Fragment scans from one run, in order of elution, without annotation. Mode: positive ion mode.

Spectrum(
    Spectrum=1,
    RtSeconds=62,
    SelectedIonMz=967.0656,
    x=[926.0334, 924.0073, 923.0104, 922.4550, 922.1437, 922.0074, 921.4954, 846.8188, 816.7565, 808.6981, 800.2636, 793.7539, 768.9729, 702.7723, 664.8561, 655.6317, 642.8126, 635.7462, 626.6968, 622.9255, 562.8214, 537.6210, 498.7849, 306.1002, 283.1422, 237.1511, 197.0235, 183.0993],
    rel=[54, 72, 356, 60, 77, 999, 106, 56, 54, 66, 101, 64, 93, 72, 101, 114, 137, 114, 89, 77, 108, 74, 120, 75, 103, 122, 147, 207]
)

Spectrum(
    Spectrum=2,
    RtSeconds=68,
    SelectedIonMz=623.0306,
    x=[623.0322, 602.0234, 558.0109, 540.0026, 539.4106, 535.0383, 533.7929, 512.7860, 486.8133, 482.0576, 479.0030, 477.9880, 475.9868, 453.3022, 416.8722, 416.7631, 414.9551, 413.9740, 410.8675, 400.8999, 376.3527, 333.9592, 328.7623, 248.9290, 223.8348, 223.0919, 212.9230, 203.1075],
    rel=[999, 433, 515, 848, 226, 270, 245, 226, 258, 258, 283, 427, 546, 289, 264, 345, 371, 597, 276, 433, 314, 383, 251, 258, 295, 345, 283, 270]
)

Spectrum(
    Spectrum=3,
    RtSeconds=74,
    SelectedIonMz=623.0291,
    x=[623.0289, 540.0059, 535.8754, 476.7781, 475.1389, 455.9918, 446.8038, 444.4539, 429.8746, 426.8015, 416.7711, 414.9794, 413.9649, 413.2764, 400.7964, 393.9572, 377.8504, 360.8704, 351.9690, 342.8438, 335.0199, 314.9373, 271.9299, 270.9213, 264.9346, 228.9821, 168.0812, 103.0066],
    rel=[666, 999, 565, 403, 325, 550, 341, 565, 403, 395, 434, 410, 457, 325, 317, 333, 380, 356, 325, 317, 403, 372, 341, 333, 325, 341, 503, 434]
)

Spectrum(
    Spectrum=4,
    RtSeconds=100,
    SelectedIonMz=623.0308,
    x=[623.0316, 620.3336, 586.9075, 556.7639, 540.1128, 540.0093, 538.0129, 533.9080, 498.8250, 497.9596, 494.0019, 485.9236, 475.9844, 471.1310, 456.0235, 422.0023, 416.9134, 415.9804, 395.9563, 391.9753, 360.8328, 351.9638, 341.9061, 314.8810, 311.0655, 269.9277, 245.9368, 212.9202],
    rel=[999, 572, 375, 468, 489, 468, 396, 427, 416, 364, 510, 364, 385, 583, 427, 375, 396, 437, 406, 458, 614, 583, 531, 521, 666, 396, 572, 635]
)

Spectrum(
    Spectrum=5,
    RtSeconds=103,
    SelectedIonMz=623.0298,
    x=[623.0290, 621.2844, 602.0137, 558.0214, 541.6475, 540.0318, 540.0013, 522.6732, 496.8157, 491.8437, 478.9814, 477.9943, 476.6524, 454.8271, 443.9513, 440.9283, 436.7101, 415.9722, 344.8528, 334.7871, 318.9504, 292.9286, 289.9492, 282.9349, 274.8980, 253.1082, 208.9679, 121.0185],
    rel=[999, 379, 336, 396, 345, 517, 672, 525, 336, 439, 525, 431, 465, 353, 439, 448, 379, 439, 448, 396, 396, 431, 379, 370, 387, 362, 345, 603]
)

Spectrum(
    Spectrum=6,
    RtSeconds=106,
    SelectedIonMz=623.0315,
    x=[623.0334, 574.2433, 543.1007, 540.0014, 535.0104, 528.8945, 507.9627, 479.9560, 477.9823, 476.0228, 459.8685, 456.6728, 456.2056, 456.0037, 452.8365, 448.8732, 415.9612, 413.9837, 376.7884, 376.2599, 366.9563, 364.9144, 363.2038, 352.9503, 333.9473, 313.2251, 203.0564, 158.9519],
    rel=[934, 630, 467, 467, 478, 467, 630, 674, 565, 597, 511, 521, 521, 543, 630, 630, 923, 999, 608, 500, 489, 478, 608, 586, 641, 500, 532, 554]
)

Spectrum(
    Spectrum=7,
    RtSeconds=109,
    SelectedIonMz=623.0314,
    x=[623.0303, 543.8563, 540.1356, 539.9911, 527.0084, 523.3368, 513.8353, 477.9896, 472.7890, 455.9850, 416.9416, 415.9790, 415.3399, 414.9794, 413.9694, 413.8787, 393.9691, 385.7505, 382.9874, 370.8622, 363.1775, 359.9308, 351.9558, 350.8772, 320.9663, 291.9326, 248.9823, 221.0924],
    rel=[999, 372, 481, 545, 418, 508, 345, 445, 318, 445, 336, 427, 318, 399, 863, 608, 409, 345, 500, 409, 599, 354, 500, 363, 454, 445, 345, 382]
)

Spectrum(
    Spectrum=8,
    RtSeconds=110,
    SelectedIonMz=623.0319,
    x=[623.0305, 569.8173, 560.0139, 558.0151, 541.0043, 540.1724, 540.0013, 513.8036, 512.5248, 477.9966, 476.0317, 475.9797, 475.7238, 445.7538, 440.9447, 428.8983, 422.8844, 412.0084, 392.8571, 383.3608, 373.9731, 323.2244, 317.2025, 299.8513, 241.1069, 190.9687, 145.0937, 115.0352],
    rel=[999, 377, 490, 537, 509, 471, 424, 339, 471, 886, 547, 509, 311, 424, 424, 518, 358, 339, 386, 368, 424, 405, 443, 368, 377, 349, 481, 396]
)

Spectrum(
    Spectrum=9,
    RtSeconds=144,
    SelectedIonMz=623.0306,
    x=[589.6219, 579.7397, 551.0423, 540.0078, 539.8403, 478.9684, 477.9858, 462.8491, 458.0038, 455.9803, 433.9978, 429.7718, 416.9784, 397.8057, 396.8666, 393.9653, 392.9323, 352.9059, 338.1161, 333.0038, 312.8772, 298.8885, 291.9429, 290.9283, 274.9838, 269.9408, 223.0861, 123.0453],
    rel=[655, 425, 804, 907, 597, 505, 804, 425, 597, 999, 517, 425, 585, 540, 712, 712, 471, 436, 505, 574, 517, 689, 724, 735, 425, 712, 585, 700]
)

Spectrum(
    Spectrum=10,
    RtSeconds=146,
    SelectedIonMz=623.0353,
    x=[623.0282, 614.2442, 582.2361, 579.2374, 558.0197, 541.0252, 540.0091, 492.7172, 486.7566, 477.9876, 476.0018, 457.9783, 455.9938, 438.3943, 433.0252, 404.8421, 402.9644, 396.9854, 366.1423, 331.0371, 312.8526, 288.9313, 274.9113, 270.9934, 267.9360, 225.9334, 184.9437, 163.0228],
    rel=[838, 428, 500, 410, 437, 473, 999, 366, 482, 508, 392, 383, 330, 482, 660, 312, 473, 482, 330, 366, 321, 366, 348, 383, 562, 419, 580, 392]
)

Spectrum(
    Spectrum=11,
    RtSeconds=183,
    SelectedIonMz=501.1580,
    x=[501.1581, 499.3711, 488.0115, 471.1136, 422.1697, 420.2686, 382.9409, 375.3008, 345.2516, 338.8878, 317.0769, 299.1463, 280.0435, 274.0747, 253.0608, 245.0678, 241.0824, 238.9330, 221.0658, 220.0769, 206.0587, 199.0656, 185.0803, 177.0168, 149.0616, 139.0441, 137.0623, 95.0895],
    rel=[999, 90, 86, 84, 86, 91, 84, 90, 167, 100, 83, 102, 106, 97, 97, 86, 107, 88, 118, 88, 174, 86, 104, 84, 100, 97, 343, 83]
)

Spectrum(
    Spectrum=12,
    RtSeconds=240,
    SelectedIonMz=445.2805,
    x=[380.8460, 315.0541, 281.1959, 260.9446, 259.1143, 257.1056, 255.1428, 255.1079, 255.0793, 245.0743, 241.1444, 240.9839, 235.0984, 234.0841, 233.0786, 212.0830, 207.1075, 207.0274, 202.0977, 193.0596, 186.9850, 181.0477, 173.1363, 165.0568, 158.1112, 149.1030, 131.0973, 111.0853],
    rel=[91, 83, 111, 83, 87, 95, 85, 123, 127, 135, 107, 89, 117, 280, 999, 105, 95, 99, 83, 91, 91, 135, 97, 127, 103, 113, 111, 101]
)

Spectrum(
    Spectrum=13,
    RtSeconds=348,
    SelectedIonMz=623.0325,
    x=[607.7830, 587.0425, 584.3293, 560.2120, 551.3224, 513.2681, 507.2737, 462.8920, 461.0036, 453.9756, 419.2465, 413.2743, 409.0687, 404.9901, 395.2408, 378.2294, 370.9888, 361.0708, 355.0114, 349.6758, 339.1477, 337.1118, 321.8646, 264.2332, 259.1686, 223.1010, 178.1201, 140.0717],
    rel=[916, 571, 630, 607, 821, 690, 666, 702, 726, 714, 607, 619, 630, 999, 726, 607, 654, 619, 785, 714, 571, 726, 726, 761, 559, 654, 785, 571]
)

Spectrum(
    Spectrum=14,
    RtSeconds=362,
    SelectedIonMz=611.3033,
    x=[611.3030, 609.2047, 438.2267, 437.2157, 423.1986, 401.2181, 390.0413, 387.2668, 386.2387, 362.9238, 351.1752, 336.9182, 298.2702, 293.1838, 285.1795, 281.0122, 279.1925, 270.1465, 265.1935, 259.0916, 249.1474, 227.1278, 219.0577, 211.0907, 175.1007, 135.1194, 107.0870, 107.0540],
    rel=[999, 157, 241, 209, 290, 151, 221, 160, 160, 180, 276, 180, 171, 160, 148, 154, 160, 168, 157, 168, 160, 325, 163, 148, 160, 165, 154, 145]
)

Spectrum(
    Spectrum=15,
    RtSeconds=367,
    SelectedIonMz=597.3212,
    x=[597.3275, 595.3532, 592.3186, 536.4743, 463.2986, 462.1483, 437.2149, 413.2176, 409.2222, 401.1870, 385.1928, 363.1476, 340.1846, 340.0856, 326.1871, 325.1612, 295.1854, 277.1803, 222.1579, 211.0920, 183.0994, 171.1022, 137.1000, 135.0849, 135.0179, 123.0872, 120.0693, 99.0827],
    rel=[999, 205, 117, 123, 119, 137, 142, 215, 199, 115, 146, 119, 119, 142, 146, 121, 140, 135, 125, 207, 125, 191, 131, 127, 121, 129, 115, 123]
)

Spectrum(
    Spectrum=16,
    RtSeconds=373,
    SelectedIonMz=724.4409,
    x=[593.3400, 529.1377, 492.0515, 489.1456, 469.4243, 469.1953, 453.1673, 438.1973, 437.2591, 437.1945, 416.2140, 414.2150, 411.4605, 383.1825, 315.1953, 314.1564, 307.1447, 276.0992, 275.1389, 271.2031, 247.1199, 205.1041, 201.1155, 195.1032, 153.0953, 151.1145, 143.1134, 111.0853],
    rel=[95, 86, 95, 88, 91, 103, 182, 656, 121, 999, 102, 85, 121, 103, 95, 85, 85, 85, 83, 86, 83, 86, 83, 102, 83, 106, 89, 100]
)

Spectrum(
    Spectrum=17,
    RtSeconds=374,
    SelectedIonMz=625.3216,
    x=[625.3199, 623.6709, 622.0223, 561.3754, 536.9767, 515.0220, 502.0452, 478.0038, 442.1738, 438.1999, 437.2155, 415.2449, 399.2427, 399.1990, 371.9701, 371.2076, 325.1758, 293.2081, 287.9527, 286.1778, 283.1728, 248.9201, 228.1291, 227.1292, 211.0964, 205.9535, 189.1167, 171.1023],
    rel=[999, 80, 114, 82, 100, 92, 109, 92, 94, 134, 244, 97, 85, 116, 92, 88, 122, 99, 108, 83, 85, 91, 89, 156, 183, 94, 105, 173]
)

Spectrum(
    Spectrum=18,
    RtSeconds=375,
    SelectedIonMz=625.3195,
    x=[625.3178, 623.0361, 541.0007, 497.3216, 448.8742, 438.2104, 437.2115, 419.2120, 416.2415, 405.2225, 398.2185, 351.2279, 336.9515, 298.0647, 289.1344, 281.0326, 247.1637, 237.0045, 228.1337, 227.1269, 221.1489, 209.1062, 194.0829, 190.1212, 137.1676, 137.1117, 93.8647, 83.0912],
    rel=[999, 189, 151, 142, 140, 208, 483, 151, 149, 135, 182, 161, 163, 149, 133, 187, 135, 168, 147, 142, 144, 144, 163, 156, 154, 154, 133, 166]
)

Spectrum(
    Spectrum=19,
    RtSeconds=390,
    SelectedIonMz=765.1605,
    x=[601.3556, 487.2785, 473.0529, 470.0599, 469.0556, 456.0319, 454.2013, 453.3446, 453.1584, 453.0469, 452.3336, 452.0417, 451.2816, 451.0432, 449.2148, 449.0066, 428.2730, 425.2220, 381.1381, 369.8219, 347.0156, 338.1161, 337.1018, 275.2013, 245.1425, 231.1530, 164.1462, 128.0695],
    rel=[102, 98, 112, 289, 394, 102, 112, 105, 114, 102, 109, 244, 102, 999, 130, 173, 100, 121, 134, 107, 207, 171, 602, 112, 98, 118, 112, 98]
)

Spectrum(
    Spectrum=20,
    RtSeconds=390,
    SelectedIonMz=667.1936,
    x=[665.3612, 609.3258, 461.2826, 460.2440, 403.2796, 383.1743, 373.2280, 371.0729, 369.1964, 368.1723, 354.0823, 353.1328, 353.0779, 351.2510, 351.1743, 349.1904, 341.2117, 337.1732, 337.1030, 333.9982, 322.9745, 316.3182, 303.7502, 270.9966, 263.1664, 215.1478, 214.2012, 87.0508],
    rel=[99, 89, 80, 81, 95, 92, 90, 75, 86, 77, 161, 75, 999, 141, 87, 75, 76, 92, 211, 96, 85, 89, 76, 76, 86, 89, 77, 87]
)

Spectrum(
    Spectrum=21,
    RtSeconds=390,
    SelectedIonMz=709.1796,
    x=[641.2512, 547.1854, 493.0745, 485.0651, 439.3437, 411.0502, 410.0648, 409.0484, 402.6611, 399.0733, 397.0606, 382.7970, 359.2147, 347.0193, 339.1659, 338.1065, 337.1050, 336.0796, 279.1726, 263.1259, 262.0468, 241.1596, 197.1184, 159.8203, 151.0777, 146.1011, 137.1395, 135.0871],
    rel=[103, 93, 90, 87, 87, 112, 122, 91, 97, 131, 134, 94, 91, 97, 85, 236, 999, 93, 87, 85, 93, 94, 90, 96, 85, 90, 91, 87]
)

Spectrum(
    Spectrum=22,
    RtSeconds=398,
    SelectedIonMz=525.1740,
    x=[525.1750, 522.6055, 478.2946, 477.1346, 425.1404, 423.1344, 403.1562, 391.1888, 330.2204, 327.2039, 319.0039, 295.1717, 294.8951, 281.1782, 275.1949, 264.8896, 256.2266, 255.0816, 251.0948, 211.1432, 211.0536, 191.0596, 164.9214, 161.0188, 150.0729, 138.0746, 125.0977, 121.0689],
    rel=[999, 114, 106, 108, 120, 112, 142, 106, 116, 108, 102, 128, 116, 128, 122, 112, 118, 108, 112, 100, 112, 155, 122, 112, 110, 112, 128, 106]
)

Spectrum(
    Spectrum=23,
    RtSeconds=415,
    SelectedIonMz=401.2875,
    x=[401.2872, 399.1030, 363.0260, 355.1648, 323.2282, 315.1773, 310.9287, 296.2919, 284.8640, 257.2264, 253.0955, 250.8741, 239.1204, 234.1364, 228.8739, 193.9912, 193.1229, 188.0709, 188.0027, 180.1899, 173.0943, 164.9338, 151.1168, 139.0736, 115.0587, 107.0911, 99.0451, 97.0689],
    rel=[999, 166, 163, 186, 186, 169, 166, 325, 200, 230, 207, 180, 203, 173, 169, 217, 163, 213, 196, 180, 227, 176, 183, 193, 169, 180, 247, 166]
)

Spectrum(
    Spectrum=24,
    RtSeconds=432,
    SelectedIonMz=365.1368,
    x=[365.1328, 311.1670, 304.1173, 265.1481, 255.1201, 247.1414, 244.0977, 243.1022, 223.2076, 219.0988, 205.1978, 187.1451, 187.0635, 184.0553, 180.9564, 177.0921, 170.0739, 163.1265, 163.0815, 158.1110, 139.0102, 137.1021, 133.9022, 133.0685, 121.1060, 105.0355],
    rel=[999, 55, 69, 98, 100, 126, 59, 86, 141, 100, 153, 108, 98, 116, 86, 98, 114, 53, 110, 88, 51, 61, 65, 181, 135, 365]
)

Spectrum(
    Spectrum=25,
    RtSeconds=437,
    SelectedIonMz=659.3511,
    x=[616.1667, 500.2687, 368.2180, 367.7490, 367.1491, 366.1365, 365.1355, 347.0973, 332.9203, 321.1694, 320.2176, 319.2330, 317.2143, 314.1335, 301.1953, 299.1978, 284.7734, 255.3140, 251.2426, 243.1206, 240.1543, 224.1353, 202.9489, 193.1035, 157.1104, 151.1125, 144.0946, 74.8918],
    rel=[56, 56, 69, 69, 62, 230, 999, 71, 63, 67, 71, 224, 77, 61, 59, 60, 80, 73, 62, 65, 60, 61, 72, 65, 78, 67, 74, 55]
)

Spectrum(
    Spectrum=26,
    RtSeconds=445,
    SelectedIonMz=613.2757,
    x=[611.3463, 514.4850, 472.7680, 425.1773, 403.1323, 349.1818, 338.1050, 337.2653, 337.1305, 337.1021, 336.1926, 336.1291, 335.2575, 335.1249, 334.2463, 312.2519, 303.2068, 302.1493, 301.1406, 296.2143, 222.8887, 217.0415, 180.8925, 177.1135, 164.9215, 161.1349, 133.0862, 66.9297],
    rel=[114, 105, 93, 82, 76, 87, 104, 79, 76, 162, 79, 240, 77, 999, 115, 96, 108, 157, 379, 79, 79, 79, 76, 145, 76, 77, 87, 85]
)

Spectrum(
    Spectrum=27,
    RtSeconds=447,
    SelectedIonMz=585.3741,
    x=[567.3206, 367.1856, 333.2437, 319.1391, 309.2071, 308.2335, 307.2308, 307.1777, 307.1239, 305.2133, 305.1797, 303.1412, 302.1423, 301.1420, 298.9886, 263.2037, 262.1277, 245.0837, 238.8780, 205.0815, 189.0647, 173.1055, 170.0405, 167.0754, 127.0350, 123.0476, 95.0586, 53.9927],
    rel=[118, 140, 111, 114, 109, 291, 626, 138, 114, 208, 109, 112, 111, 999, 111, 186, 122, 140, 107, 124, 134, 118, 171, 114, 114, 120, 132, 124]
)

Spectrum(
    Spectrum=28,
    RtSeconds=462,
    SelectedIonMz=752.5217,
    x=[752.5172, 750.4425, 749.4288, 748.6859, 664.4719, 640.2703, 581.2868, 567.9451, 561.3229, 486.9715, 461.3024, 379.1771, 377.2211, 374.9736, 353.0030, 335.1911, 325.2399, 316.2971, 283.1858, 275.2014, 268.0857, 249.1048, 227.1481, 211.0045, 188.0682, 127.1155, 120.9749, 108.9504],
    rel=[999, 159, 191, 197, 224, 162, 182, 165, 165, 165, 162, 159, 165, 186, 182, 159, 248, 194, 189, 159, 162, 215, 189, 189, 233, 191, 221, 159]
)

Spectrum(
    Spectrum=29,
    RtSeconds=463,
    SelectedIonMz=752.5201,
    x=[752.5193, 655.1525, 567.4611, 537.3438, 455.2167, 419.2702, 418.2329, 387.1412, 361.1042, 353.0361, 344.8819, 335.2197, 328.0452, 310.1927, 297.1415, 266.2560, 253.1142, 247.2131, 245.9988, 243.2133, 230.9835, 203.0676, 191.0235, 178.1251, 157.1227, 144.0826, 133.0891, 121.1234],
    rel=[999, 212, 204, 250, 216, 204, 212, 221, 200, 208, 254, 216, 208, 250, 204, 200, 208, 266, 266, 221, 241, 212, 246, 216, 266, 312, 250, 262]
)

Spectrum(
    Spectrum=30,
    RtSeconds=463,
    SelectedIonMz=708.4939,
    x=[708.4918, 660.3984, 565.4078, 551.7370, 473.2468, 454.3265, 445.1830, 435.1989, 429.1985, 428.2259, 411.2136, 404.9774, 375.2502, 331.1234, 300.8984, 293.2073, 282.1427, 249.1020, 219.0957, 184.2143, 178.1198, 171.1019, 158.0909, 155.0887, 147.1190, 135.1193, 135.0082, 134.0954],
    rel=[999, 156, 172, 151, 130, 132, 127, 182, 148, 132, 143, 143, 130, 143, 182, 140, 135, 148, 140, 151, 185, 177, 182, 137, 137, 127, 130, 148]
)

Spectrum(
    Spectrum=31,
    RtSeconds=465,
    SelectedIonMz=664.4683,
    x=[664.4692, 544.3011, 499.8105, 474.8180, 467.1823, 421.2957, 387.3095, 371.2832, 367.2571, 366.2940, 365.1329, 365.1189, 353.2192, 344.2178, 318.8152, 301.1434, 283.1955, 262.9032, 241.0791, 224.0220, 223.1304, 166.0949, 158.9218, 147.1142, 133.0891, 121.0666, 97.0336, 95.0972],
    rel=[999, 77, 108, 77, 81, 77, 82, 81, 86, 92, 79, 82, 86, 93, 83, 81, 78, 124, 74, 82, 86, 113, 105, 81, 184, 82, 74, 78]
)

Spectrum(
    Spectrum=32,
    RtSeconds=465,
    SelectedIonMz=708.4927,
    x=[708.4999, 543.2998, 493.3080, 492.8975, 491.1690, 467.3069, 411.1533, 383.1778, 377.2399, 372.1570, 365.2637, 363.1886, 351.2308, 349.2690, 319.2164, 315.1841, 312.1845, 292.9283, 284.8973, 279.1576, 273.1801, 247.1694, 224.1292, 221.1277, 149.1002, 149.0274, 138.1024, 109.1080],
    rel=[999, 196, 200, 196, 224, 203, 210, 258, 189, 213, 344, 231, 234, 245, 227, 193, 193, 217, 238, 220, 200, 193, 186, 245, 182, 241, 217, 313]
)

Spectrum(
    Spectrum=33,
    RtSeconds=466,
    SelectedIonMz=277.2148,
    x=[249.2053, 249.1205, 233.1308, 230.1961, 219.1138, 215.0867, 204.0947, 203.1077, 202.0778, 192.0885, 191.1035, 189.0974, 183.0349, 178.0777, 152.0611, 151.1462, 150.0281, 149.0956, 149.0269, 148.1530, 139.8436, 135.0872, 125.0644, 122.1100, 121.0696, 121.0326, 120.9727, 115.0587],
    rel=[82, 70, 142, 101, 74, 72, 127, 121, 80, 191, 134, 117, 134, 80, 39, 49, 101, 138, 999, 76, 134, 103, 119, 97, 117, 294, 80, 109]
)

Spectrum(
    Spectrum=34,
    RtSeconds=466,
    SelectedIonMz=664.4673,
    x=[664.4663, 655.6422, 595.0259, 482.3766, 423.2856, 406.3875, 387.3062, 385.2708, 366.2965, 365.2242, 365.1340, 349.2931, 343.2208, 337.1082, 324.8099, 323.2141, 322.2428, 321.2379, 319.1885, 262.9044, 245.1302, 238.1441, 229.1418, 227.1482, 218.0996, 164.9321, 155.1137, 135.0902],
    rel=[999, 167, 142, 144, 149, 156, 179, 158, 137, 125, 202, 142, 125, 125, 125, 135, 153, 204, 137, 137, 130, 176, 153, 151, 158, 135, 151, 135]
)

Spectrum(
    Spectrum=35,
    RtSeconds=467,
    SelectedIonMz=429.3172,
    x=[429.3192, 371.2226, 362.8257, 360.3008, 359.2564, 357.1646, 339.2614, 325.3333, 324.3623, 324.3310, 318.2552, 313.2220, 298.0508, 295.1478, 293.1262, 269.2360, 266.1528, 231.2106, 225.1306, 199.1891, 173.1363, 171.1048, 155.9814, 147.0855, 133.1054, 123.0828, 109.1040, 93.0768],
    rel=[999, 75, 63, 77, 66, 68, 77, 125, 71, 146, 63, 86, 113, 64, 86, 70, 71, 63, 62, 112, 71, 68, 71, 89, 73, 86, 85, 80]
)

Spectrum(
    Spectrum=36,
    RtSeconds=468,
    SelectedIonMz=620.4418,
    x=[620.4410, 502.0002, 479.1558, 437.2258, 374.9699, 363.2423, 356.9167, 353.1078, 349.2858, 339.2870, 328.2223, 327.2264, 323.2505, 323.1820, 322.2439, 321.2386, 320.9702, 320.2335, 319.2220, 224.0254, 219.1374, 202.0411, 163.0810, 143.1015, 142.9446, 137.0697, 125.1133, 87.0508],
    rel=[824, 150, 140, 138, 145, 133, 150, 150, 138, 133, 126, 183, 164, 133, 256, 999, 152, 337, 221, 135, 138, 128, 131, 197, 150, 142, 140, 154]
)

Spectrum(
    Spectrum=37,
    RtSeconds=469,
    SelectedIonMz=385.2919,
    x=[385.2926, 378.1099, 367.2846, 366.9418, 361.0295, 347.2493, 345.2372, 327.2292, 324.3336, 316.1383, 309.2315, 284.1536, 279.2659, 277.1374, 266.1075, 252.0723, 249.2211, 214.9236, 209.0819, 203.1673, 181.0985, 177.1638, 159.0875, 157.0383, 125.1356, 114.0971, 109.1041, 83.0876],
    rel=[999, 91, 97, 152, 124, 86, 86, 116, 103, 84, 126, 99, 93, 99, 135, 169, 129, 120, 120, 116, 118, 101, 129, 131, 154, 152, 116, 156]
)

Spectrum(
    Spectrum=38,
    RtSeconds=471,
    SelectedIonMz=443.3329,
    x=[443.3347, 441.2622, 392.0539, 343.2194, 329.1842, 326.1294, 325.8423, 305.2486, 300.2095, 299.1428, 295.0451, 255.1266, 234.1150, 221.1042, 213.1087, 173.9505, 173.0943, 165.1664, 165.1205, 163.0809, 153.1296, 151.1412, 147.1186, 139.0501, 138.1375, 111.0831, 81.0743, 61.0205],
    rel=[999, 123, 115, 79, 90, 90, 90, 104, 94, 85, 85, 87, 82, 118, 82, 94, 97, 80, 80, 99, 84, 104, 128, 99, 97, 92, 125, 335]
)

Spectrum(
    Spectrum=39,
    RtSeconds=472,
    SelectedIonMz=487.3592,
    x=[487.3611, 471.3034, 464.2527, 433.7657, 431.2647, 403.1558, 377.6804, 373.2241, 359.2598, 337.3744, 329.2383, 292.9388, 274.9012, 260.1101, 255.0155, 235.1594, 222.0659, 221.2018, 220.1417, 213.0565, 196.1066, 194.9448, 153.0951, 142.9373, 137.1348, 133.1053, 87.0878, 80.9526],
    rel=[999, 67, 70, 97, 74, 72, 70, 70, 75, 72, 82, 129, 92, 85, 93, 67, 68, 82, 66, 66, 83, 83, 78, 66, 64, 74, 76, 79]
)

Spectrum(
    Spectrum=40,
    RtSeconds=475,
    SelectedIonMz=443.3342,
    x=[443.3352, 428.1006, 390.1806, 389.2530, 389.1698, 369.1935, 366.1843, 345.1731, 333.1088, 316.1346, 316.1053, 315.0975, 302.1417, 289.1172, 287.1008, 286.2314, 259.0348, 245.1489, 213.9426, 202.9764, 195.0532, 179.1430, 179.0704, 166.0465, 154.9454, 142.9464, 138.0279, 125.1000],
    rel=[999, 37, 38, 32, 100, 34, 30, 31, 60, 34, 57, 148, 30, 44, 48, 33, 86, 28, 30, 42, 40, 29, 80, 38, 29, 28, 29, 28]
)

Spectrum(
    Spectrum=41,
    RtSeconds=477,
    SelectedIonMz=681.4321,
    x=[681.4333, 663.3813, 446.2408, 445.3768, 445.2335, 425.3412, 413.2705, 409.2216, 401.2666, 379.2470, 371.2647, 368.2832, 361.2485, 355.2801, 355.1127, 301.1370, 292.9595, 279.2658, 265.1873, 253.1242, 233.0459, 216.9243, 208.9796, 190.1183, 184.0744, 173.1206, 164.9318, 121.0733],
    rel=[999, 109, 117, 115, 264, 120, 115, 105, 120, 173, 107, 163, 111, 111, 113, 124, 111, 111, 101, 120, 126, 103, 115, 154, 111, 101, 130, 109]
)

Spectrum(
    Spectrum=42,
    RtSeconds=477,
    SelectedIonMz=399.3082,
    x=[399.3071, 396.7520, 375.9907, 347.3085, 346.2757, 337.1703, 329.3432, 311.3007, 311.2516, 297.2943, 296.8817, 296.2982, 281.0258, 279.1164, 236.2461, 233.1582, 232.2485, 231.1714, 221.1902, 197.1338, 181.7812, 172.1595, 164.9266, 158.1712, 135.0849, 132.0161, 125.0666, 110.1091],
    rel=[999, 53, 94, 55, 45, 62, 36, 55, 61, 130, 41, 56, 58, 50, 66, 42, 57, 52, 56, 71, 42, 66, 47, 53, 56, 46, 48, 58]
)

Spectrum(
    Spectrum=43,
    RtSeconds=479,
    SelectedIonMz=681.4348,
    x=[681.4306, 663.4529, 551.3553, 435.8304, 435.1086, 427.0607, 413.7781, 387.0599, 376.2513, 373.9583, 325.2221, 325.1576, 309.2384, 302.9196, 292.2454, 288.0874, 284.8911, 279.1961, 263.1191, 261.1180, 250.0627, 231.1260, 212.1698, 193.1175, 184.0760, 164.9317, 142.9541, 119.0565],
    rel=[999, 110, 122, 120, 116, 127, 153, 110, 120, 107, 120, 122, 127, 127, 144, 120, 189, 112, 107, 114, 131, 118, 127, 107, 129, 114, 114, 114]
)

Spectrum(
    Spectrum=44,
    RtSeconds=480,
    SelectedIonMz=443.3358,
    x=[443.3331, 407.3253, 389.1762, 383.0419, 370.0205, 349.1034, 347.0933, 341.2410, 321.2360, 315.1843, 315.1067, 305.9018, 266.8762, 241.1564, 237.1082, 235.1503, 218.8694, 183.0858, 179.0710, 166.0925, 164.9264, 155.1210, 152.9992, 142.9511, 123.0254, 119.0867, 99.0866, 95.0895],
    rel=[999, 81, 67, 86, 66, 83, 70, 78, 71, 79, 98, 75, 70, 70, 89, 73, 86, 74, 104, 81, 81, 69, 71, 82, 69, 82, 66, 83]
)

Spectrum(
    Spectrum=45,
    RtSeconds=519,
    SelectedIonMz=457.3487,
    x=[457.3490, 455.3348, 419.2994, 414.8785, 369.2642, 359.1584, 343.2196, 341.2082, 323.2069, 301.2542, 283.1056, 269.1870, 257.1214, 244.1881, 215.1596, 210.0124, 201.1380, 200.1131, 164.9315, 158.1611, 153.0608, 138.1376, 137.0790, 135.0849, 135.0063, 132.8830, 105.0828, 100.9113],
    rel=[999, 253, 166, 111, 102, 100, 140, 118, 111, 133, 113, 129, 135, 100, 129, 109, 135, 113, 148, 113, 109, 159, 109, 116, 227, 111, 177, 118]
)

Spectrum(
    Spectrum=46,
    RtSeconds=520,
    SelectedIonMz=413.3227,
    x=[413.3206, 411.3722, 410.4760, 377.2943, 362.3069, 354.2028, 351.1715, 327.0814, 310.3122, 282.1297, 266.1007, 238.1071, 232.0575, 219.2549, 209.1289, 186.0157, 184.1066, 184.0770, 164.9275, 161.1372, 158.9971, 142.9540, 135.1218, 133.0274, 124.9354, 116.0737, 109.0728, 95.0895],
    rel=[999, 157, 139, 142, 160, 164, 176, 173, 151, 130, 160, 148, 160, 227, 166, 130, 145, 166, 164, 206, 154, 130, 185, 148, 160, 191, 185, 133]
)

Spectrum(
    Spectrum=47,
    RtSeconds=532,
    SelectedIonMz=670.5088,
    x=[654.8436, 496.4043, 489.3856, 449.2531, 386.7667, 382.1792, 381.2238, 366.2490, 345.2389, 329.2531, 309.1685, 305.3253, 285.2771, 284.2700, 283.2651, 281.0959, 272.8521, 267.2046, 246.1272, 240.1330, 232.1335, 219.0668, 215.1801, 201.2029, 177.0183, 145.1011, 133.0917, 123.0454],
    rel=[128, 125, 118, 130, 142, 118, 142, 205, 118, 135, 128, 125, 132, 168, 999, 120, 137, 123, 154, 208, 146, 172, 135, 137, 139, 139, 130, 125]
)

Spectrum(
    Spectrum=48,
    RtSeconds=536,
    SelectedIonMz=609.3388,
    x=[609.3380, 607.2288, 427.2039, 420.2683, 416.2478, 333.3301, 333.2693, 333.0870, 332.2314, 331.2792, 321.2358, 319.2269, 314.2286, 308.1972, 307.2069, 289.0257, 286.1772, 285.0518, 281.1521, 281.0688, 276.9318, 224.1620, 189.0423, 182.0920, 164.9315, 157.0904, 133.0846, 118.9740],
    rel=[999, 67, 67, 74, 72, 70, 86, 77, 67, 94, 71, 74, 75, 70, 85, 72, 75, 77, 84, 72, 75, 66, 72, 77, 66, 71, 67, 76]
)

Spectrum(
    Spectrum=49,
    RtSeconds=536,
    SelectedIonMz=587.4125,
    x=[587.4123, 476.1966, 454.2718, 421.3408, 421.2555, 418.2292, 391.1097, 369.1645, 345.1842, 309.2100, 304.2596, 293.1054, 262.1581, 261.1112, 234.0724, 229.0844, 224.1233, 210.0439, 207.1014, 194.0909, 178.1465, 177.1212, 164.9371, 163.0935, 156.0507, 133.0892, 126.1023, 123.0408],
    rel=[999, 129, 129, 102, 104, 114, 114, 106, 125, 114, 131, 104, 106, 102, 112, 112, 141, 122, 160, 120, 110, 114, 102, 131, 122, 193, 123, 112]
)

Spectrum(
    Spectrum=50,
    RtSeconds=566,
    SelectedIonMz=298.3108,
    x=[298.3079, 253.2537, 243.1361, 227.1271, 226.0917, 220.1801, 214.1140, 214.0936, 212.0972, 199.1076, 182.8600, 174.0711, 173.1387, 171.0656, 167.8339, 163.0453, 158.1561, 157.1029, 147.0661, 145.1009, 131.0926, 116.1133, 102.0946, 101.9883, 98.1018, 95.0856, 91.0570],
    rel=[999, 114, 97, 130, 83, 108, 62, 132, 91, 120, 112, 116, 137, 97, 77, 110, 105, 89, 153, 128, 79, 112, 209, 74, 103, 91, 116]
)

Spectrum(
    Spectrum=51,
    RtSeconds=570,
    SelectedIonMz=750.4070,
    x=[748.3489, 727.4042, 712.3830, 711.5210, 711.3802, 710.4566, 710.3817, 709.3792, 672.6700, 610.5649, 481.0330, 430.1347, 415.0325, 411.9807, 367.2158, 359.2564, 341.2744, 331.0408, 274.9377, 266.9089, 252.2679, 240.2315, 223.8826, 177.1188, 173.1153, 142.9470, 125.0977, 124.9399],
    rel=[128, 123, 557, 126, 577, 123, 539, 999, 121, 139, 130, 130, 168, 128, 135, 132, 121, 150, 150, 121, 137, 146, 119, 184, 121, 126, 139, 139]
)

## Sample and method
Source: Mus musculus
MS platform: maXis
Preparation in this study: Tissue and swab extracts in ethanol-water (9:1) or methanol-water (1:1) with sulfa drug internal standards; reverse phase C18 LC-MS, ESI positive, maXis impact HD QTOF.
Extract: ethanol-water (9:1)
Sex: female
Health: healthy
Genotype: germ free
Method: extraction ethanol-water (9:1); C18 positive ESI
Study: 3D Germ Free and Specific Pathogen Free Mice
